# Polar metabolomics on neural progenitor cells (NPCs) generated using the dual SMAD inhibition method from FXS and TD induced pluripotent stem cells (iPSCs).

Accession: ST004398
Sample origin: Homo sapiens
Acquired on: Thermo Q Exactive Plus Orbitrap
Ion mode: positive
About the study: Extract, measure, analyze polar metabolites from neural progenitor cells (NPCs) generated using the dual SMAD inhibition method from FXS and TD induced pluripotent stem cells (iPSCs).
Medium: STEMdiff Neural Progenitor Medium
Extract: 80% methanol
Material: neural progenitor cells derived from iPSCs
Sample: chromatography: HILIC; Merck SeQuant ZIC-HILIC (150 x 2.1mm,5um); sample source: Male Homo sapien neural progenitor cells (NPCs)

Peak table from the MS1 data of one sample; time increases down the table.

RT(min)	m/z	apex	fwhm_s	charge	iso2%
4.26	159.149	2.6e5	17	-	-
4.26	676.294	2.1e5	18	1	-
4.26	467.201	1.9e5	17	-	-
4.26	258.108	1.8e5	18	-	-
4.26	180.102	1.6e5	30	-	-
4.26	683.306	1.6e5	13	-	-
4.26	392.221	1.5e5	20	-	-
4.26	219.134	1.4e5	28	-	-
4.26	91.030	1.2e5	177	-	-
4.26	309.184	1.2e5	13	-	-
4.26	223.732	9.0e4	11	-	-
4.26	220.516	8.9e4	17	-	-
4.26	702.287	8.4e4	9	-	-
4.26	76.257	8.3e4	10	-	-
4.26	259.190	8.3e4	173	-	-
4.26	313.176	8.2e4	164	-	-
4.26	133.076	7.7e4	86	-	-
4.26	120.056	7.4e4	20	-	-
4.26	178.097	6.7e4	96	-	-
4.26	494.565	5.1e4	17	-	-
4.28	122.071	4.9e5	123	-	-
4.28	479.217	1.3e5	13	-	-
4.28	280.169	1.3e5	21	-	-
4.28	83.086	9.1e4	11	-	-
4.28	343.189	8.4e4	27	-	-
4.28	161.111	7.7e4	136	-	-
4.28	220.513	7.6e4	16	-	-
4.28	162.102	6.6e4	38	-	-
4.28	213.123	6.3e4	17	-	-
4.30	466.209	3.9e5	17	-	-
4.30	326.182	1.2e5	17	-	-
4.30	225.123	8.3e4	18	-	-
4.30	238.107	7.0e4	14	-	-
4.30	285.111	4.6e4	10	-	-
4.33	222.148	2.0e5	9	-	-
4.33	220.150	1.4e5	6	-	-
4.33	214.099	1.0e5	61	-	-
4.33	157.097	9.5e4	136	-	-
4.33	160.043	9.3e4	60	-	-
4.33	175.090	7.6e4	128	-	-
4.33	127.070	7.1e4	17	-	-
4.33	213.094	5.7e4	37	-	-
4.35	441.226	1.7e5	11	-	-
4.35	176.037	1.6e5	20	-	-
4.35	282.053	1.1e5	24	-	-
4.35	71.074	9.3e4	16	-	-
4.35	199.176	6.5e4	13	-	-
4.35	106.053	4.7e4	24	-	-
4.37	112.051	4.9e5	21	-	-
4.37	323.095	1.6e5	20	-	-
4.37	365.206	8.8e4	36	-	-
4.37	160.097	8.7e4	54	-	-
4.37	220.142	8.3e4	17	-	-
4.37	155.107	8.1e4	63	-	-
4.37	89.060	7.4e4	37	-	-
4.37	106.087	6.2e4	9	-	-
4.37	118.069	5.8e4	36	-	-
4.37	325.094	5.6e4	13	-	-
4.40	125.082	3.4e5	200	-	-
4.40	242.112	2.3e5	16	-	-
4.40	87.056	1.8e5	63	-	-
4.40	220.083	1.7e5	10	-	-
4.40	145.133	1.7e5	14	-	-
4.40	251.069	1.5e5	21	-	-
4.40	94.045	8.3e4	71	-	-
4.40	185.100	8.1e4	14	-	-
4.40	80.050	8.1e4	177	-	-
4.40	141.102	8.0e4	149	-	-
4.40	131.082	7.6e4	150	-	-
4.40	150.091	5.8e4	21	-	-
4.40	243.097	5.7e4	10	-	-
4.42	463.208	4.8e5	14	1	-
4.42	98.023	1.3e5	20	-	-
4.42	218.538	1.1e5	10	-	-
4.42	221.715	1.0e5	17	-	-
4.42	357.170	1.0e5	11	-	-
4.42	269.211	6.2e4	37	-	-
4.45	245.118	2.4e5	17	-	-
4.45	369.149	2.1e5	20	-	-
4.45	391.284	1.7e5	186	-	-
4.45	461.210	1.3e5	13	-	-
4.45	101.060	9.1e4	53	-	-
4.45	228.103	8.2e4	16	-	-
4.45	225.196	7.2e4	50	-	-
4.45	130.123	6.9e4	7	-	-
4.45	141.077	6.2e4	84	-	-
4.45	172.146	5.5e4	13	-	-
4.47	116.071	5.6e5	16	-	-
4.47	221.115	4.2e5	17	-	-
4.47	264.081	3.0e5	18	-	-
4.47	143.154	2.5e5	27	-	-
4.47	182.056	1.4e5	17	-	-
4.47	496.183	1.2e5	9	-	-
4.47	116.053	9.5e4	104	-	-
4.47	152.057	8.8e4	23	-	-
4.47	168.113	7.7e4	60	-	-
4.47	267.077	7.3e4	17	-	-
4.47	227.084	6.5e4	16	-	-
4.47	153.066	6.2e4	68	-	-
4.47	165.091	5.4e4	9	-	-
4.47	271.319	5.1e4	21	-	-
4.49	346.073	1.9e5	18	-	-
4.49	151.098	1.5e5	24	-	-
4.49	108.056	1.3e5	118	-	-
4.49	400.244	1.0e5	120	-	-
4.49	174.112	9.4e4	56	-	-
4.49	83.086	8.8e4	23	-	-
4.49	117.066	8.8e4	121	-	-
4.49	121.076	7.1e4	33	-	-
4.49	135.121	7.0e4	10	-	-
4.49	176.143	6.4e4	63	-	-
4.49	260.160	6.1e4	21	-	-
4.49	408.272	5.9e4	11	-	-
4.49	146.154	4.9e4	11	-	-
4.52	245.095	4.9e5	18	-	-
4.52	220.132	3.8e5	28	-	-
4.52	178.053	2.1e5	17	-	-
4.52	138.043	1.8e5	18	-	-
4.52	145.097	1.5e5	118	-	-
4.52	132.089	1.3e5	137	-	-
4.52	167.081	7.3e4	11	-	-
4.52	494.185	6.3e4	6	-	-
4.52	123.075	6.0e4	16	-	-
4.52	252.159	4.6e4	13	-	-
4.54	163.098	2.3e5	143	-	-
4.54	154.097	1.7e5	166	-	-
4.54	388.342	1.5e5	176	-	-
4.54	126.055	1.4e5	183	-	-
4.54	138.055	9.5e4	47	-	-
4.54	200.201	8.6e4	56	-	-
4.54	310.110	8.0e4	21	-	-
4.54	328.139	7.7e4	27	-	-
4.54	218.541	7.5e4	13	-	-
4.54	298.151	7.0e4	14	-	-
4.54	129.055	6.6e4	13	-	-
4.54	108.081	5.6e4	9	-	-
4.54	189.113	5.2e4	14	-	-
4.54	168.138	4.8e4	13	-	-
4.56	366.151	1.7e5	11	-	-
4.56	159.028	1.3e5	21	-	-
4.56	210.134	1.3e5	20	-	-
4.56	335.174	1.2e5	11	-	-
4.56	112.076	1.0e5	37	-	-
4.56	283.113	6.2e4	13	-	-
4.56	142.097	5.9e4	26	-	-
4.56	377.229	5.9e4	38	-	-
4.56	165.113	5.7e4	27	-	-
4.59	253.093	3.9e5	18	-	-
4.59	237.090	1.3e5	17	-	-
4.59	316.101	1.2e5	20	-	-
4.59	243.185	1.1e5	10	-	-
4.59	136.048	8.9e4	7	-	-
4.61	166.072	4.3e5	20	-	-
4.61	179.126	7.7e4	30	-	-
4.61	527.161	7.0e4	10	-	-
4.61	232.169	5.3e4	21	-	-
4.61	177.077	5.2e4	10	-	-
4.63	341.193	1.9e5	21	-	-
4.63	180.138	1.0e5	90	-	-
4.63	226.180	6.7e4	54	-	-
4.63	680.479	4.8e4	10	-	-
4.66	372.318	2.1e5	190	-	-
4.66	192.087	1.4e5	11	-	-
4.66	276.126	1.1e5	27	-	-
4.68	146.081	2.4e5	183	-	-
4.68	258.170	7.8e4	14	-	-
4.71	176.029	1.0e5	17	-	-
4.71	103.087	7.7e4	154	-	-
4.71	165.091	5.1e4	9	-	-
4.71	270.102	4.7e4	17	-	-
4.71	209.154	4.6e4	10	-	-
4.71	267.159	4.5e4	9	-	-
4.73	206.147	1.7e5	186	-	-
4.73	142.086	1.3e5	143	-	-
4.73	127.050	7.6e4	36	-	-
4.73	200.092	7.4e4	19	-	-
4.73	332.129	7.0e4	19	-	-
4.73	198.112	6.4e4	75	-	-
4.73	166.064	6.3e4	40	-	-
4.73	171.138	5.3e4	9	-	-
4.73	277.128	5.1e4	23	-	-
4.73	762.592	5.0e4	11	-	-
4.73	123.081	4.7e4	9	-	-
4.73	124.051	4.5e4	10	-	-
4.75	241.154	4.2e5	24	-	-
4.75	298.114	2.2e5	19	-	-
4.75	215.139	2.0e5	21	-	-
4.75	166.097	1.5e5	38	-	-
4.75	164.082	1.3e5	47	-	-
4.75	192.069	1.0e5	11	-	-
4.75	175.119	7.4e4	20	-	-
4.75	189.123	7.2e4	17	-	-
4.75	320.096	5.5e4	16	-	-
4.75	226.122	4.8e4	38	-	-
4.78	148.076	1.9e5	57	-	-
4.78	250.042	1.6e5	20	-	-
4.78	306.263	1.5e5	30	-	-
4.78	120.085	1.3e5	11	-	-
4.78	200.237	9.4e4	170	-	-
4.78	217.118	5.9e4	23	-	-
